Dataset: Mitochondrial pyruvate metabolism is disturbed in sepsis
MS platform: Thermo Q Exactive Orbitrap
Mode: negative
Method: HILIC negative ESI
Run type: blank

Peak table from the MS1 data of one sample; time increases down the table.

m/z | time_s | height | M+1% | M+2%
257.103 | 906 | 6.0e5 | - | -
227.090 | 907 | 3.4e5 | - | -
185.009 | 910 | 1.0e6 | - | -
254.139 | 911 | 5.2e5 | - | -
180.067 | 913 | 5.8e5 | - | -
213.078 | 914 | 1.9e6 | - | -
140.035 | 916 | 8.3e5 | - | -
155.002 | 916 | 7.3e6 | - | -
208.134 | 916 | 3.2e6 | 13 | -
228.124 | 916 | 2.8e6 | 13 | -
147.030 | 916 | 2.6e6 | 6 | -
159.066 | 916 | 2.4e6 | - | -
240.160 | 916 | 9.7e5 | - | -
284.149 | 917 | 3.9e5 | - | -
213.078 | 917 | 1.8e6 | - | -
186.113 | 920 | 1.9e6 | - | -
300.180 | 920 | 1.3e6 | 15 | -
286.238 | 920 | 7.0e5 | - | -
200.093 | 923 | 3.4e6 | - | -
219.051 | 923 | 6.5e5 | - | -
201.096 | 924 | 3.7e5 | - | -
244.155 | 925 | 7.0e5 | - | -
165.019 | 925 | 6.2e5 | - | -
145.087 | 925 | 1.2e7 | - | -
170.119 | 925 | 2.8e6 | - | -
147.030 | 925 | 2.3e6 | - | -
199.061 | 925 | 6.7e5 | - | -
136.077 | 928 | 8.2e5 | - | -
130.944 | 930 | 1.1e7 | - | -
125.061 | 930 | 3.4e6 | 7 | -
127.076 | 930 | 2.2e6 | - | -
272.113 | 930 | 1.8e6 | - | -
147.030 | 933 | 1.8e6 | - | -
115.920 | 933 | 7.5e5 | - | -
213.078 | 938 | 2.1e6 | - | -
143.035 | 939 | 1.0e7 | 6 | 2
131.035 | 939 | 4.2e6 | - | -
145.087 | 940 | 6.4e6 | - | -
99.045 | 940 | 1.9e6 | - | -
239.079 | 940 | 3.5e5 | - | -
141.017 | 940 | 1.5e7 | - | -
147.030 | 940 | 1.7e6 | - | -
213.078 | 941 | 1.9e6 | - | -
280.158 | 941 | 1.2e6 | - | -
211.061 | 943 | 3.8e5 | - | -
121.030 | 945 | 4.8e6 | 8 | -
226.072 | 945 | 2.4e6 | - | -
273.181 | 948 | 4.1e5 | - | -
213.078 | 950 | 1.9e6 | - | -
173.009 | 951 | 5.7e6 | - | -
129.019 | 951 | 2.8e6 | - | -
101.061 | 951 | 9.9e5 | - | -
103.040 | 954 | 5.6e6 | - | -
143.035 | 954 | 5.1e6 | - | -
75.009 | 954 | 4.6e6 | - | -
131.035 | 954 | 4.1e6 | - | -
147.030 | 954 | 1.5e6 | - | -
99.082 | 954 | 9.1e5 | - | -
174.012 | 954 | 4.0e5 | - | -
130.944 | 954 | 1.1e7 | - | -
156.103 | 957 | 6.5e6 | - | -
130.944 | 958 | 1.2e7 | - | -
147.030 | 961 | 1.6e6 | - | -
213.078 | 962 | 1.8e6 | - | -
353.160 | 962 | 3.6e5 | - | -
103.040 | 967 | 5.6e6 | - | -
211.061 | 967 | 4.0e5 | - | -
131.071 | 969 | 2.3e6 | - | -
213.078 | 970 | 1.9e6 | - | -
147.030 | 972 | 1.7e6 | - | -
173.101 | 973 | 7.3e5 | - | -
353.160 | 974 | 4.0e5 | - | -
213.078 | 976 | 2.0e6 | - | -
172.098 | 978 | 8.7e6 | - | -
130.944 | 978 | 1.2e7 | - | -
147.030 | 979 | 1.5e6 | - | -
130.944 | 980 | 1.2e7 | 1 | -
271.202 | 984 | 4.2e5 | - | -
147.030 | 986 | 1.5e6 | - | -
239.089 | 990 | 5.5e5 | - | -
130.944 | 990 | 1.2e7 | - | -
270.134 | 990 | 2.9e6 | 14 | -
300.108 | 990 | 5.6e5 | - | -
198.113 | 991 | 1.7e6 | - | -
185.045 | 991 | 3.4e5 | - | -
147.030 | 993 | 1.5e6 | - | -
289.184 | 993 | 5.6e5 | - | -
369.274 | 993 | 5.5e5 | - | -
130.944 | 996 | 1.1e7 | - | -
112.085 | 996 | 4.4e5 | - | -
191.020 | 997 | 1.0e7 | - | -
147.030 | 998 | 1.5e6 | - | -
191.020 | 1000 | 1.1e7 | 7 | 2
260.105 | 1000 | 4.3e5 | - | -
130.944 | 1002 | 1.2e7 | - | -
115.040 | 1002 | 9.3e6 | - | -
224.129 | 1002 | 3.3e6 | 13 | -
195.066 | 1002 | 1.5e6 | - | -
147.030 | 1002 | 1.6e6 | - | -
241.105 | 1002 | 6.9e5 | - | -
185.045 | 1002 | 3.8e5 | - | -
195.066 | 1007 | 1.4e6 | - | -
160.033 | 1007 | 6.7e5 | - | -
226.072 | 1009 | 5.1e5 | - | -
211.061 | 1009 | 4.4e5 | - | -
159.030 | 1011 | 1.1e7 | - | -
258.134 | 1011 | 2.0e6 | 14 | -
189.040 | 1012 | 3.2e5 | - | -
157.087 | 1017 | 1.5e7 | - | -
147.030 | 1017 | 1.5e6 | - | -
130.944 | 1019 | 1.2e7 | - | -
159.030 | 1019 | 8.8e6 | - | -
191.020 | 1021 | 8.7e6 | - | -
129.056 | 1025 | 1.2e7 | - | -
147.030 | 1027 | 1.5e6 | - | -
284.113 | 1028 | 8.3e5 | - | -
353.160 | 1032 | 3.5e5 | - | -
130.059 | 1033 | 7.8e5 | - | -
226.069 | 1033 | 7.3e5 | - | -
130.944 | 1034 | 1.2e7 | - | -
144.067 | 1034 | 6.4e6 | - | -
147.030 | 1034 | 1.5e6 | - | -
116.072 | 1037 | 3.5e5 | - | -
145.070 | 1039 | 4.5e5 | - | -
286.238 | 1039 | 4.0e5 | - | -
147.030 | 1048 | 1.4e6 | - | -
146.090 | 1048 | 8.0e5 | - | -
170.082 | 1048 | 8.5e6 | 9 | -
286.129 | 1049 | 1.2e6 | - | -
147.030 | 1052 | 1.4e6 | - | -
282.097 | 1052 | 8.5e5 | - | -
352.157 | 1054 | 2.5e6 | - | -
145.087 | 1055 | 1.1e7 | - | -
175.097 | 1063 | 7.1e6 | 8 | -
187.097 | 1063 | 4.6e6 | - | -
143.108 | 1063 | 3.7e6 | - | -
165.019 | 1063 | 2.0e6 | 9 | -
159.066 | 1063 | 1.7e6 | - | -
167.035 | 1063 | 1.6e6 | - | -
147.030 | 1063 | 1.5e6 | - | -
238.072 | 1067 | 3.8e5 | - | -
274.165 | 1068 | 1.2e6 | 15 | -
188.101 | 1068 | 4.4e5 | - | -
287.168 | 1068 | 3.4e5 | - | -
303.191 | 1070 | 5.0e5 | - | -
286.165 | 1070 | 2.5e6 | - | -
236.092 | 1070 | 5.6e5 | - | -
157.051 | 1073 | 2.6e6 | 6 | -
128.108 | 1073 | 8.7e5 | - | -
138.092 | 1073 | 3.6e5 | - | -
353.160 | 1074 | 3.3e5 | - | -
147.030 | 1075 | 1.6e6 | - | -
353.160 | 1077 | 3.2e5 | - | -
205.035 | 1078 | 5.0e5 | - | -
243.123 | 1089 | 4.1e5 | - | -
147.030 | 1090 | 1.7e6 | - | -
130.944 | 1093 | 1.3e7 | 1 | -
243.171 | 1098 | 5.0e5 | - | -
155.002 | 1104 | 6.1e6 | - | -
137.024 | 1104 | 1.8e6 | - | -
211.061 | 1104 | 3.6e5 | - | -
143.071 | 1104 | 3.0e6 | 9 | -
147.030 | 1104 | 1.7e6 | - | -
195.150 | 1109 | 6.1e5 | - | -
228.087 | 1109 | 5.6e5 | - | -
353.160 | 1111 | 3.3e5 | - | -
230.139 | 1115 | 7.6e5 | - | -
147.030 | 1117 | 1.6e6 | - | -
219.087 | 1117 | 4.6e5 | - | -
99.006 | 1118 | 5.2e5 | - | -
147.030 | 1119 | 1.6e6 | - | -
154.051 | 1120 | 1.2e6 | - | -
186.113 | 1122 | 4.3e6 | - | -
187.117 | 1124 | 4.9e5 | - | -
368.152 | 1125 | 3.9e5 | - | -
169.012 | 1129 | 3.3e5 | - | -
147.030 | 1129 | 1.9e6 | - | -
203.092 | 1129 | 4.3e5 | - | -
282.170 | 1131 | 3.8e5 | - | -
353.160 | 1133 | 3.3e5 | - | -
130.944 | 1137 | 1.2e7 | 1 | -
212.092 | 1137 | 1.3e6 | - | -
178.087 | 1142 | 1.5e6 | - | -
225.160 | 1142 | 4.8e5 | - | -
273.181 | 1143 | 3.8e5 | - | -
296.185 | 1146 | 6.4e5 | - | -
147.030 | 1147 | 1.7e6 | - | -
116.929 | 1150 | 1.5e7 | - | -
147.030 | 1153 | 1.8e6 | - | -
260.186 | 1153 | 3.4e5 | - | -
147.030 | 1156 | 1.7e6 | - | -
353.160 | 1157 | 3.2e5 | - | -
260.149 | 1159 | 1.2e6 | - | -
157.087 | 1160 | 1.2e7 | 9 | -
186.973 | 1160 | 6.9e5 | - | -
221.139 | 1160 | 3.8e5 | - | -
130.944 | 1161 | 1.2e7 | - | -
285.181 | 1161 | 5.7e5 | - | -
185.045 | 1162 | 3.7e5 | - | -
239.089 | 1162 | 3.2e5 | - | -
